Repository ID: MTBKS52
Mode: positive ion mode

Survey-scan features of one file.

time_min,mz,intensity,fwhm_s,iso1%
6.92,415.158,1.5e1,3,-
6.93,313.288,1.1e1,5,-
6.93,1287.524,6.1e0,3,-
6.93,111.984,3.1e1,3,-
6.94,139.992,1.7e1,6,-
6.98,130.971,7.6e1,11,-
6.98,155.002,1.7e1,6,-
6.99,182.984,2.0e1,7,-
7.00,557.162,7.0e1,4,-
7.01,1465.693,8.1e0,2,-
7.04,141.967,7.0e1,10,-
7.05,139.987,2.2e1,4,-
7.07,111.987,3.6e1,4,-
7.08,100.508,1.8e1,8,-
7.09,549.135,8.2e1,3,-
7.09,130.973,7.9e1,5,-
7.09,186.964,5.4e1,5,-
7.09,169.979,2.3e1,6,-
7.09,172.003,1.9e1,4,-
7.11,115.969,2.4e1,3,-
7.14,125.101,1.8e1,5,-
7.15,177.133,7.9e1,4,-
7.15,235.173,7.3e1,4,-
7.15,367.183,6.8e1,3,-
7.15,603.425,6.5e1,4,-
7.15,1091.531,6.4e1,2,-
7.15,387.160,5.6e1,5,-
7.15,257.196,1.1e2,4,-
7.15,159.126,7.9e1,4,-
7.15,680.456,7.4e1,4,-
7.15,621.448,6.2e1,3,-
7.15,133.109,5.3e1,4,-
7.15,167.147,3.0e1,3,-
7.15,1096.525,2.0e1,3,-
7.16,360.279,6.4e1,5,-
7.16,135.122,5.4e1,4,-
7.16,267.070,5.3e1,6,-
7.16,594.290,4.5e1,5,-
7.16,147.122,1.3e1,3,-
7.16,114.073,8.4e0,6,-
7.18,109.103,1.3e1,8,-
7.22,113.969,7.5e1,13,-
7.22,139.990,1.9e1,4,-
7.24,617.301,1.2e1,6,-
7.25,128.959,7.0e1,8,-
7.25,420.231,3.9e1,3,-
7.25,111.520,8.2e0,5,-
7.26,149.955,1.5e1,5,-
7.26,172.001,2.0e1,5,-
7.28,331.090,3.8e1,5,-
7.29,529.169,4.5e1,3,-
7.31,154.995,2.4e1,5,-
7.31,332.094,9.1e0,4,-
7.31,130.971,8.3e1,32,-
7.31,102.504,4.1e0,5,-
7.32,112.020,3.4e1,4,-
7.33,128.955,8.4e1,19,-
7.34,100.509,1.9e1,7,-
7.35,169.986,3.4e1,12,-
7.35,102.091,7.1e0,3,-
7.36,186.966,5.9e1,9,-
7.36,100.513,2.1e1,11,-
7.36,1137.559,5.7e0,5,-
7.37,1139.811,7.4e0,4,-
7.39,111.518,1.3e1,3,-
7.40,141.967,6.8e1,11,-
7.40,401.182,5.5e1,2,-
7.42,1705.317,2.7e1,3,-
7.42,126.969,7.9e0,3,-
7.44,115.968,2.5e1,7,-
7.44,159.975,1.8e1,6,-
7.45,117.958,1.5e1,6,-
7.48,821.211,1.9e1,5,-
7.48,155.005,1.8e1,6,-
7.48,113.966,8.0e1,19,-
7.49,140.957,6.1e0,4,-
7.50,166.134,3.1e1,4,-
7.51,121.107,1.3e1,3,-
7.52,323.087,8.3e1,4,-
7.52,285.073,5.8e1,3,-
7.52,114.075,1.1e1,7,-
7.53,100.511,1.8e1,3,-
7.53,171.999,1.6e1,5,-
7.55,169.982,2.6e1,6,-
7.56,612.297,8.1e1,2,-
7.56,111.520,1.2e1,6,-
7.58,259.213,4.4e1,3,-
7.58,151.117,4.2e1,4,-
7.58,1101.574,2.7e1,4,-
7.58,125.102,2.2e1,4,-
7.58,1103.552,1.3e1,4,-
7.59,177.134,1.1e2,5,-
7.59,684.487,9.7e1,3,-
7.59,712.419,8.9e1,4,69
7.59,348.283,8.4e1,5,-
7.59,362.300,6.7e1,4,-
7.59,696.404,3.4e1,3,-
7.59,1466.345,9.1e0,5,-
7.59,267.078,6.0e1,5,-
7.59,171.108,3.5e1,4,-
7.59,121.101,2.2e1,4,-
7.59,1463.503,1.8e1,5,-
7.60,612.309,6.8e1,3,-
7.61,165.134,6.5e1,3,-
7.62,111.983,2.3e1,8,-
7.63,130.974,4.7e1,4,-
7.64,141.965,4.8e1,4,-
7.64,110.018,1.8e1,5,-
7.64,172.006,1.3e1,5,-
7.66,496.225,4.7e1,3,-
7.67,123.084,3.3e1,5,-
7.68,119.086,1.0e2,5,-
7.68,137.137,9.9e1,6,-
7.68,133.103,9.1e1,5,13
7.68,749.324,9.0e1,3,-
7.68,750.316,7.3e1,5,-
7.68,481.256,6.3e1,2,-
7.68,105.070,5.2e1,4,-
7.68,109.103,3.1e1,5,-
7.69,119.092,9.7e1,6,-
7.69,137.134,8.5e1,6,-
7.69,133.106,8.3e1,6,15
7.69,273.085,8.3e1,4,-
7.69,135.121,7.8e1,7,-
7.69,121.103,5.0e1,7,-
7.69,753.338,2.5e1,5,-
7.71,107.086,2.5e1,5,-
7.71,115.963,1.3e1,5,-
7.73,277.099,2.1e1,3,-
7.73,155.001,1.4e1,4,-
7.73,755.308,1.2e1,2,-
7.74,566.313,6.9e1,3,-
7.74,280.103,3.9e1,7,-
7.75,1463.950,1.7e1,5,-
7.78,114.076,1.1e1,4,-
7.79,111.524,1.6e1,4,-
7.80,113.967,7.3e1,12,-
7.80,130.972,7.2e1,4,-
7.80,172.005,2.3e1,6,-
7.80,112.960,1.5e1,4,-
7.81,128.958,7.3e1,6,-
7.81,186.962,4.9e1,4,-
7.81,351.225,4.3e1,5,-
7.81,176.976,8.1e0,5,-
7.82,129.954,6.1e0,5,-
7.83,1461.315,2.0e1,5,-
7.83,1707.355,6.1e0,5,-
7.84,112.017,5.5e1,12,-
7.84,114.972,1.3e1,10,-
7.85,154.995,3.1e1,7,-
7.85,142.976,1.1e1,5,-
7.86,169.986,2.1e1,9,-
7.89,111.983,2.6e1,6,-
7.91,113.969,8.4e1,5,-
7.91,102.089,9.1e0,4,-
7.91,112.519,7.5e0,4,-
7.91,102.032,7.1e0,5,-
7.91,184.991,1.8e1,5,-
7.91,111.529,1.3e1,6,-
7.95,110.019,3.3e1,26,-
7.96,145.945,1.4e1,5,-
7.97,139.990,2.4e1,8,-
7.99,165.997,8.1e0,6,-
8.00,112.516,1.0e1,2,-
8.00,176.987,5.2e0,3,-
8.02,1463.588,9.8e0,4,-
8.02,137.970,8.1e0,5,-
8.02,128.956,8.5e1,42,-
8.02,124.962,6.1e0,4,-
8.02,114.014,4.1e0,2,-
8.03,113.006,1.1e1,4,-
8.04,112.963,2.0e1,4,-
8.04,881.319,1.3e1,4,-
8.05,885.259,3.3e1,5,-
8.06,557.170,7.5e1,5,-
8.06,114.080,1.3e1,4,-
8.06,545.209,7.1e0,4,-
8.06,894.342,4.1e0,5,-
8.07,141.966,7.2e1,21,-
8.07,141.007,1.0e1,3,-
8.08,139.994,2.5e1,13,-
8.08,129.955,9.1e0,4,-
8.08,125.975,6.1e0,5,-
8.08,100.509,1.7e1,2,-
8.08,117.968,7.7e0,4,-
8.09,111.980,2.9e1,8,-
8.09,112.962,2.0e1,5,-
8.09,393.102,8.1e0,4,-
8.10,127.969,6.1e0,4,-
8.11,1464.049,1.9e1,4,-
8.11,113.014,1.4e1,12,-
8.11,114.972,1.4e1,4,-
8.12,115.966,3.2e1,4,-
8.13,130.971,8.0e1,35,-
8.13,111.521,1.6e1,5,-
8.15,1478.806,3.4e0,4,-
8.16,141.962,6.9e1,8,-
8.16,111.985,3.3e1,10,-
8.16,149.029,2.4e1,4,-
8.16,187.961,4.1e0,3,-
